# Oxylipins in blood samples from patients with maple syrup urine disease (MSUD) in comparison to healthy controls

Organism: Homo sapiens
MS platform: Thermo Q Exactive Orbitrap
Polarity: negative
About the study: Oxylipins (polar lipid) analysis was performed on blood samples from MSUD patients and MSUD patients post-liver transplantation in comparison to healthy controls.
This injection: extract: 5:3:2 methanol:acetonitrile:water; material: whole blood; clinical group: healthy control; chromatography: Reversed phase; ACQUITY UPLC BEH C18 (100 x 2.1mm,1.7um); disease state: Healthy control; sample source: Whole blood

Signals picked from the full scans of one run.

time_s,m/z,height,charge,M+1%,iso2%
45,348.998,6.5e5,1,20,-
45,417.928,5.5e5,-,-,-
45,306.077,2.1e7,-,-,-
45,347.040,1.2e7,1,11,2
45,611.145,4.1e6,1,27,10
45,215.067,3.3e6,-,-,-
45,352.997,2.6e6,1,11,-
45,168.990,1.5e6,-,-,-
45,259.022,1.0e6,-,-,-
45,233.078,9.8e5,-,-,-
45,308.072,9.7e5,-,-,-
45,261.073,6.9e5,-,-,-
46,291.083,1.7e8,-,-,-
46,348.001,4.7e6,-,-,-
46,347.003,2.0e6,-,-,-
46,247.093,9.5e5,1,13,-
46,565.048,5.9e5,-,-,-
46,132.945,8.4e5,-,-,-
46,411.043,7.4e5,-,-,-
46,184.985,2.5e6,-,-,-
47,292.087,1.9e7,1,15,2
47,191.019,7.9e6,-,-,-
47,197.807,4.7e6,1,3,50
47,195.810,3.7e6,1,3,-
47,354.994,1.4e6,1,24,74
47,134.046,1.0e6,-,-,-
47,389.061,9.1e5,1,14,-
47,300.005,6.5e5,-,-,-
47,360.971,5.9e5,-,-,-
47,343.995,5.0e7,1,11,2
47,264.952,3.7e7,1,4,2
47,338.989,1.3e7,1,7,3
47,426.022,6.0e6,1,7,-
47,166.974,4.7e6,1,4,2
47,369.006,3.8e6,1,13,6
47,342.000,2.9e6,1,11,-
47,505.988,1.3e6,1,11,-
47,302.908,1.2e6,-,-,-
47,273.073,1.0e6,1,13,-
47,130.086,7.1e5,-,-,-
